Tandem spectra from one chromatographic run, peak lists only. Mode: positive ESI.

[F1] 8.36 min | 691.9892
99.0796 56
102.0666 641
113.0585 74
117.0901 132
124.0800 634
131.0700 64
133.0851 999
144.0761 233
146.0931 288
155.0983 185
166.0898 222
168.1066 115
175.0949 43
177.1125 409
178.1146 46
188.1039 114
190.1207 87
199.1250 74
210.1164 84
221.1382 106
232.1304 123
254.1420 48

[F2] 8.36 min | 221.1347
96.0795 202
103.0534 430
105.0327 745
105.0689 999
115.0532 260
117.0678 495
118.0645 382
119.0854 196
121.0295 485
127.0980 183
128.0614 662
129.0690 813
130.0648 588
131.0722 675
134.9561 231
146.0953 960
147.0810 440
147.1017 190
149.0227 880
155.0589 324
190.1576 296
203.0848 357

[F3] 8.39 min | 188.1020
97.9680 210
100.9309 183
103.0537 306
110.0592 864
115.0524 723
116.0584 168
117.0695 744
126.9659 180
128.0612 762
128.9382 225
129.0681 978
130.0638 426
135.0924 186
144.0794 378
145.0657 291
148.1107 180
150.0894 201
155.0601 270
160.1090 201
161.1075 393
163.0877 999
164.1068 366

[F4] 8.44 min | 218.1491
103.0525 110
105.0710 92
108.0800 110
115.0529 213
118.0647 104
124.0747 999
125.0786 317
128.0605 170
129.0675 323
130.0665 219
131.0721 134
138.0893 91
146.0974 192
147.0806 101
149.0244 293
153.1134 397
154.1164 166
167.1337 134
178.0795 92
191.0811 94
214.1248 204
215.1294 187

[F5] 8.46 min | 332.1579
98.0958 103
101.9479 186
105.0676 103
115.0540 103
121.1001 118
126.9951 103
129.0702 214
131.0488 122
134.9561 115
144.0429 280
144.0809 134
171.1488 160
200.1080 115
212.1089 127
223.1253 115
238.1451 132
239.0293 129
242.1169 193
285.1474 235
287.0786 134
330.2783 108
332.1624 999

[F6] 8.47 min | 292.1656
103.0531 526
105.0689 191
107.0595 215
110.0587 205
111.0672 418
117.0690 134
121.0639 224
124.0753 697
125.0812 111
128.0620 117
129.0694 470
130.0686 118
131.0521 215
131.0721 110
146.0963 641
147.0815 212
172.0792 999
173.0811 95
174.0749 84
188.1073 951
189.1103 150
226.1226 104

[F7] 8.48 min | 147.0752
95.0470 75
96.0519 52
100.1116 48
103.0535 999
104.0567 134
105.0446 202
105.0669 80
106.0644 55
116.0479 73
117.0572 162
118.0652 225
120.0886 105
128.0614 271
129.0688 94
130.0410 55
130.0651 224
131.0474 273
131.0717 90
132.0491 82
132.0729 42
134.0958 65
144.0802 143

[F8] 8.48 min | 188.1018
103.0541 182
115.0541 405
116.9699 264
118.0652 165
122.0991 285
128.0604 594
128.9370 405
129.0681 683
130.0641 786
131.0228 175
131.0734 635
135.0903 237
137.0673 148
145.0647 179
146.0953 999
147.0911 223
150.0922 161
154.9536 151
155.0592 196
161.1083 412
163.0863 718
164.0879 220

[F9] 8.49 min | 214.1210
95.0836 113
98.0583 299
103.0528 144
110.0595 703
114.0895 108
117.0705 115
121.0765 130
124.0755 922
125.0777 224
128.0626 158
129.0696 133
135.0915 156
138.0911 119
146.0971 103
152.1070 276
153.1150 999
154.0714 144
154.1194 128
156.0811 153
166.1244 110
172.1119 113
211.1443 121

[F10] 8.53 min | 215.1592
98.0603 149
105.0313 171
105.0682 175
110.0590 999
115.0538 175
117.0678 190
124.0755 845
126.0324 222
128.0618 380
129.0680 263
130.0665 202
139.0392 129
140.0471 151
152.1090 292
153.1139 828
155.0596 163
167.1310 156
187.1224 175
198.1112 144
212.1068 180
212.1300 222
213.1381 175

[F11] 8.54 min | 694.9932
99.0792 164
102.0663 472
113.0591 64
115.0751 81
117.0901 141
124.0800 544
131.0705 75
133.0853 999
144.0764 262
146.0931 240
155.0986 96
157.1228 83
166.0897 164
168.1063 108
177.1120 340
188.1029 140
190.1194 62
199.1240 58
210.1164 72
221.1387 87
232.1299 47
694.9968 48

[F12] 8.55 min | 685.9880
99.0799 87
102.0664 446
115.0747 55
117.0900 129
124.0799 447
131.0700 57
133.0854 999
134.0893 43
144.0762 220
146.0940 297
155.0985 114
157.1218 80
166.0903 187
168.1071 107
175.0964 51
177.1122 370
188.1032 114
190.1201 41
199.1257 71
210.1174 70
221.1385 64
232.1300 46

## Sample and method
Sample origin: Photorhabdus or Xenorhabdus
Acquired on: impact
Preparation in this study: Bacterial cultures grown in two media, extracted with methanol, analysed by LC-MS/MS on a Bruker impact qTOF.
This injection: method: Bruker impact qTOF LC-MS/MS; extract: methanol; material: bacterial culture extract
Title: PhotoXeno Thai screen
